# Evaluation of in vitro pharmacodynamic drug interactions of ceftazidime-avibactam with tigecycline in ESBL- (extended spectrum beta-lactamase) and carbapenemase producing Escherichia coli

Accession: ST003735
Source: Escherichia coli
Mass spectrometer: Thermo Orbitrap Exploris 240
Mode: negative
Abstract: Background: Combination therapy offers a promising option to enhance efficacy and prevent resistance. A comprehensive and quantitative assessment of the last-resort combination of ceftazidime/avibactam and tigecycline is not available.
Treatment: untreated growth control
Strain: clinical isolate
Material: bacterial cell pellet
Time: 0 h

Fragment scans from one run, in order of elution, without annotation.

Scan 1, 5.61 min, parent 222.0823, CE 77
mass_to_charge: [215.9980, 123.9022, 61.9885, 54.9948]
I: [7, 43, 100, 6]

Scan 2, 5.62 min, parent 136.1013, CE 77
mass_to_charge: [136.1006, 82.5479, 60.1229, 42.4265, 40.0017]
I: [100, 3, 3, 3, 3]

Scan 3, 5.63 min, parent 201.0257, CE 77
mass_to_charge: [201.0258, 157.0359, 59.0139]
I: [5, 6, 100]

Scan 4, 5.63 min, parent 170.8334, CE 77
mass_to_charge: [170.8334, 157.1909, 114.0818, 45.9146]
I: [100, 5, 5, 4]

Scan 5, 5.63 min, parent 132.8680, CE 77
mass_to_charge: [132.8681, 100.0862, 99.1272, 89.8119, 49.3165, 42.2826]
I: [100, 2, 2, 2, 2, 2]

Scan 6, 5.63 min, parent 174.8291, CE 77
mass_to_charge: [174.8281, 164.9628, 83.9658, 64.3583, 62.4190, 61.5257, 55.2882]
I: [100, 20, 18, 15, 18, 19, 15]

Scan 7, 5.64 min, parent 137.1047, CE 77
mass_to_charge: [137.1483, 137.1324, 137.1048, 137.0832, 137.0773, 136.8630]
I: [1, 1, 100, 1, 1, 1]

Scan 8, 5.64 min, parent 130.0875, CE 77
mass_to_charge: [130.0876, 82.0664]
I: [100, 1]

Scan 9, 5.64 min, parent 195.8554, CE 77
mass_to_charge: [61.9885, 45.9935]
I: [100, 6]

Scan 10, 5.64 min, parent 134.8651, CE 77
mass_to_charge: [134.8656, 46.0843]
I: [100, 2]

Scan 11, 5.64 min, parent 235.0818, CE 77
mass_to_charge: [218.0961, 137.1046, 59.0139]
I: [9, 100, 59]

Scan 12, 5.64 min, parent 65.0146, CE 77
mass_to_charge: [65.0147, 57.0545]
I: [100, 5]

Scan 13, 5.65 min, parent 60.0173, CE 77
mass_to_charge: [60.0173]
I: [100]

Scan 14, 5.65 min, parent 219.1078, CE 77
mass_to_charge: [137.1047, 59.0140]
I: [100, 5]

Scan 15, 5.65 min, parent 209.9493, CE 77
mass_to_charge: [209.9490, 75.4283, 61.9885, 50.1308]
I: [10, 4, 100, 4]

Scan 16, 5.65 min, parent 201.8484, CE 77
mass_to_charge: [192.0787, 180.9817, 179.2153, 113.0120, 108.1482, 61.9885, 60.0175, 59.0139]
I: [7, 7, 7, 7, 7, 84, 12, 100]

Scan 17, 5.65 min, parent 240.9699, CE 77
mass_to_charge: [59.0140, 50.2602, 50.1021]
I: [100, 14, 14]

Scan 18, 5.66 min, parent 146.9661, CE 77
mass_to_charge: [61.9884, 45.9935]
I: [100, 4]

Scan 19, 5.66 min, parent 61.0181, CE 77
mass_to_charge: [61.0181]
I: [100]

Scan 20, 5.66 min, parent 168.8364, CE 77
mass_to_charge: [168.8367, 141.3940, 132.4962, 115.3105, 94.8651, 67.1080, 64.2554]
I: [100, 5, 5, 4, 6, 4, 4]

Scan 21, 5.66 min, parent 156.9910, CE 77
mass_to_charge: [86.0883, 79.2498, 74.5160, 69.7948, 61.2335, 59.0139, 50.7561, 49.4431]
I: [7, 7, 7, 7, 7, 100, 8, 6]

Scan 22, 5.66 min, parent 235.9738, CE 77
mass_to_charge: [192.1153, 105.0573, 96.8611, 87.9500, 59.0139, 54.0608]
I: [10, 8, 9, 9, 100, 8]

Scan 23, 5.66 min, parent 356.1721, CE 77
mass_to_charge: [141.4941, 115.3447, 109.2090, 82.1718, 61.9886]
I: [72, 72, 73, 88, 100]

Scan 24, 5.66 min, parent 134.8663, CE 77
mass_to_charge: [134.8656, 94.0697]
I: [100, 2]

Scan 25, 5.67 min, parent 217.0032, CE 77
mass_to_charge: [217.0030, 174.9927, 59.0139]
I: [11, 36, 100]

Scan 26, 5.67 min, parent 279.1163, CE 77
mass_to_charge: [279.1176, 137.1047, 86.1221, 59.0140]
I: [10, 100, 7, 14]

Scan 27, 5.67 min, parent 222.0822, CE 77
mass_to_charge: [141.1157, 123.9023, 98.1310, 61.9884]
I: [7, 39, 7, 100]

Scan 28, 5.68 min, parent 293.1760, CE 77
mass_to_charge: [293.1770, 243.8205, 236.1054, 221.1826, 221.1549, 220.1472, 192.1175, 176.9460, 96.9604, 71.0138]
I: [3, 3, 61, 5, 100, 47, 6, 3, 4, 7]

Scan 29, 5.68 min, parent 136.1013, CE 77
mass_to_charge: [136.1006]
I: [100]

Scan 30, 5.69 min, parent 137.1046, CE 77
mass_to_charge: [137.1313, 137.1268, 137.1048, 137.0765, 137.0691, 136.8632]
I: [1, 1, 100, 1, 1, 1]

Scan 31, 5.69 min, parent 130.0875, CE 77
mass_to_charge: [130.1284, 130.1131, 130.0876]
I: [1, 1, 100]

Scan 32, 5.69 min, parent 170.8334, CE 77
mass_to_charge: [170.8337, 116.8751, 116.6505, 86.4528, 50.4550]
I: [100, 4, 5, 5, 5]

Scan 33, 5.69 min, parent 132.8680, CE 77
mass_to_charge: [132.8681, 115.2895, 86.5305, 66.5867, 61.1357, 54.6796, 47.3896]
I: [100, 2, 2, 2, 2, 2, 2]

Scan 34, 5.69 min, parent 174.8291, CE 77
mass_to_charge: [174.8280, 154.6031, 102.0412]
I: [100, 14, 12]

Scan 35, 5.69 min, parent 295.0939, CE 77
mass_to_charge: [295.0937, 288.1569, 137.1046, 59.0140]
I: [18, 11, 100, 12]

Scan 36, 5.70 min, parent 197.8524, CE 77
mass_to_charge: [197.8525, 61.9885]
I: [4, 100]

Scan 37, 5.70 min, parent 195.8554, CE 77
mass_to_charge: [61.9884]
I: [100]

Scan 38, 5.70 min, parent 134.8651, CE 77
mass_to_charge: [134.8656, 70.9553]
I: [100, 2]

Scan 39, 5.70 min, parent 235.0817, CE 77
mass_to_charge: [137.1049, 70.0623, 59.0139]
I: [100, 8, 59]

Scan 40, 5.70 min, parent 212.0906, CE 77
mass_to_charge: [130.0874, 92.9905, 61.9886, 53.9041]
I: [100, 9, 21, 8]

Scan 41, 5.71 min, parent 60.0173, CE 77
mass_to_charge: [60.0173]
I: [100]

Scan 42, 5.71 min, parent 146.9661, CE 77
mass_to_charge: [61.9885, 45.9935]
I: [100, 4]

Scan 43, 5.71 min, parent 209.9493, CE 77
mass_to_charge: [209.9492, 184.9230, 184.8178, 91.8830, 61.9885]
I: [17, 6, 5, 6, 100]

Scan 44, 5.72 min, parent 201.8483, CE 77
mass_to_charge: [136.1324, 61.9884, 59.0140]
I: [7, 98, 100]

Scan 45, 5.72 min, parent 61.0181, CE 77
mass_to_charge: [61.0181]
I: [100]

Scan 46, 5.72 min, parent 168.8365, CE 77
mass_to_charge: [168.8365, 155.9671, 71.7022, 56.7510, 55.2103, 47.9604, 47.6381, 42.8576]
I: [100, 6, 7, 6, 6, 6, 6, 6]

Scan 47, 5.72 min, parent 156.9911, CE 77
mass_to_charge: [146.2362, 125.3566, 77.4206, 72.2578, 59.0139, 54.4744, 47.0435, 43.9758, 41.1115]
I: [7, 10, 9, 8, 100, 9, 9, 8, 7]

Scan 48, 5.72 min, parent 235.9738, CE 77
mass_to_charge: [194.9686, 100.1703, 59.0140]
I: [8, 9, 100]

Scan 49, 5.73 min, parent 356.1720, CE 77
mass_to_charge: [303.9324, 162.9262, 109.9615, 109.8438, 63.9747]
I: [95, 88, 97, 95, 100]

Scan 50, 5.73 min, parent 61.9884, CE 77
mass_to_charge: [61.9885, 45.9935]
I: [100, 6]

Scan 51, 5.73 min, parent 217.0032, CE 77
mass_to_charge: [217.0045, 174.9925, 59.0139]
I: [9, 30, 100]

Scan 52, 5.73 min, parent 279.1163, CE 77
mass_to_charge: [279.1195, 237.1044, 138.0028, 137.1044, 59.0141]
I: [13, 11, 9, 100, 14]

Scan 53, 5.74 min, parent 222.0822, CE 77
mass_to_charge: [140.1726, 123.9019, 61.9885]
I: [7, 31, 100]

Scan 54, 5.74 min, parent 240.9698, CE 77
mass_to_charge: [155.1805, 59.0139]
I: [15, 100]

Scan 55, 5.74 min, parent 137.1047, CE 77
mass_to_charge: [137.1047, 90.0959]
I: [100, 1]

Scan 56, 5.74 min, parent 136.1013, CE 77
mass_to_charge: [136.1006, 74.4611, 70.4188, 68.7262, 66.1549, 52.0071]
I: [100, 3, 3, 3, 3, 3]

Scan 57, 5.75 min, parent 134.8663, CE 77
mass_to_charge: [134.8655, 89.2360, 59.3274, 59.0133, 54.6659, 45.1367, 43.1007]
I: [100, 2, 2, 2, 2, 2, 2]

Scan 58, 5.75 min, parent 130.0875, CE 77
mass_to_charge: [130.1277, 130.1133, 130.0876]
I: [1, 1, 100]

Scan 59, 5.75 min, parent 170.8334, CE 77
mass_to_charge: [170.8336, 70.3034, 49.3690, 40.9793]
I: [100, 5, 4, 4]

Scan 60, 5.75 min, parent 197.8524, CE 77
mass_to_charge: [61.9884, 45.9936]
I: [100, 4]

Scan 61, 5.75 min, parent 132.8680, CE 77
mass_to_charge: [132.8681, 85.3125, 60.5997, 57.2505, 55.8794, 55.1069, 50.8123]
I: [100, 3, 2, 2, 3, 2, 2]

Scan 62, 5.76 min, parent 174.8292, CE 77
mass_to_charge: [174.8285, 127.5110, 82.2866, 61.0279, 57.1851, 50.1926, 40.3947]
I: [100, 12, 12, 13, 11, 12, 13]

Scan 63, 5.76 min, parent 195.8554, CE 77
mass_to_charge: [195.8554, 61.9885]
I: [5, 100]

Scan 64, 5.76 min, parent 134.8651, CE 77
mass_to_charge: [134.8656, 77.1949, 61.5004]
I: [100, 2, 2]

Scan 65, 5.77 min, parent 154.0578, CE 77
mass_to_charge: [109.7629, 80.7714, 75.8642, 72.9545, 62.8513, 52.2987, 47.9995]
I: [9, 10, 9, 10, 9, 9, 100]

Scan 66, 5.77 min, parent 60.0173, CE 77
mass_to_charge: [60.0173]
I: [100]

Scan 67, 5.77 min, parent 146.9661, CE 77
mass_to_charge: [61.9885, 45.9936]
I: [100, 4]

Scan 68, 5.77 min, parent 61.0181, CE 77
mass_to_charge: [61.0182]
I: [100]

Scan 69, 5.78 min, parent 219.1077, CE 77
mass_to_charge: [204.3192, 137.1049, 122.1706, 69.2075, 67.5718, 65.6286, 64.3848, 59.0140]
I: [5, 100, 6, 6, 4, 5, 5, 9]

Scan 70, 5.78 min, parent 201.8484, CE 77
mass_to_charge: [151.8234, 61.9883, 60.0173, 59.0139]
I: [7, 63, 17, 100]

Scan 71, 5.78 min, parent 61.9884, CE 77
mass_to_charge: [61.9885, 45.9935]
I: [100, 6]

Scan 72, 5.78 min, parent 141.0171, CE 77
mass_to_charge: [59.0139]
I: [100]

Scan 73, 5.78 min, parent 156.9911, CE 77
mass_to_charge: [114.8708, 94.5809, 73.2191, 59.0140]
I: [7, 5, 5, 100]

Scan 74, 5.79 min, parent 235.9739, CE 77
mass_to_charge: [232.9274, 94.1066, 61.1179, 59.0139]
I: [7, 7, 8, 100]

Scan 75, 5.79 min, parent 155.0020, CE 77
mass_to_charge: [111.0206, 108.2388, 79.2795, 53.2791, 45.5552, 44.6773]
I: [100, 68, 61, 67, 62, 61]

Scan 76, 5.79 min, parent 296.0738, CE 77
mass_to_charge: [222.6202, 175.2785, 126.4869, 118.9559, 73.2146, 61.9885]
I: [10, 10, 10, 10, 9, 100]

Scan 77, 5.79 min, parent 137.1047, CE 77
mass_to_charge: [137.1481, 137.1326, 137.1048, 137.0832, 137.0773, 137.0694, 136.8632]
I: [1, 1, 100, 1, 1, 1, 3]

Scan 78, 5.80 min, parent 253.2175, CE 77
mass_to_charge: [253.2176, 209.1534]
I: [100, 5]

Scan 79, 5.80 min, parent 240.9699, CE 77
mass_to_charge: [216.2520, 92.8741, 79.2473, 59.0140]
I: [11, 10, 9, 100]

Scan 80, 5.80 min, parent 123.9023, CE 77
mass_to_charge: [123.9023, 103.0646, 101.0143, 43.0045]
I: [100, 7, 7, 6]

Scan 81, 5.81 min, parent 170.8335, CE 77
mass_to_charge: [170.8330, 122.9838, 87.3745, 60.9730, 54.8349, 50.5381]
I: [100, 11, 12, 11, 14, 10]

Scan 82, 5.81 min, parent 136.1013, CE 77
mass_to_charge: [136.1009, 81.4762, 74.2175, 69.3974, 57.4602, 44.7857]
I: [100, 6, 6, 6, 6, 6]

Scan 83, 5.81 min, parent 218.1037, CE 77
mass_to_charge: [146.0828, 88.0404, 71.0500, 60.0173, 59.0141, 56.0073]
I: [69, 100, 17, 27, 43, 16]

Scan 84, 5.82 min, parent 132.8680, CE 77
mass_to_charge: [133.0516, 132.8681]
I: [3, 100]

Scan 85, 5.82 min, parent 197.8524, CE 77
mass_to_charge: [87.2346, 70.8112, 69.2368, 61.9885]
I: [21, 16, 17, 100]

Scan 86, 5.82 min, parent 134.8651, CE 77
mass_to_charge: [134.8656, 103.0207, 67.0942, 45.0524]
I: [100, 2, 2, 2]

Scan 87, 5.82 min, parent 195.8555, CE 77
mass_to_charge: [141.8929, 125.2226, 109.1183, 102.8039, 94.4684, 61.9885, 57.2165, 53.1729]
I: [16, 19, 18, 17, 20, 100, 18, 16]

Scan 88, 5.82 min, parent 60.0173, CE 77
mass_to_charge: [60.0173]
I: [100]

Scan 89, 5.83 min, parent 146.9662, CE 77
mass_to_charge: [61.9885, 45.9935]
I: [100, 6]

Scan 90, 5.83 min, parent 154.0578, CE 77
mass_to_charge: [147.6585, 138.2929, 111.6632, 90.0758, 66.1307, 65.0253, 47.9995, 41.6117]
I: [5, 6, 5, 6, 5, 5, 100, 6]

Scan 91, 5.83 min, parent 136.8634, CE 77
mass_to_charge: [136.8629, 90.0959]
I: [100, 13]
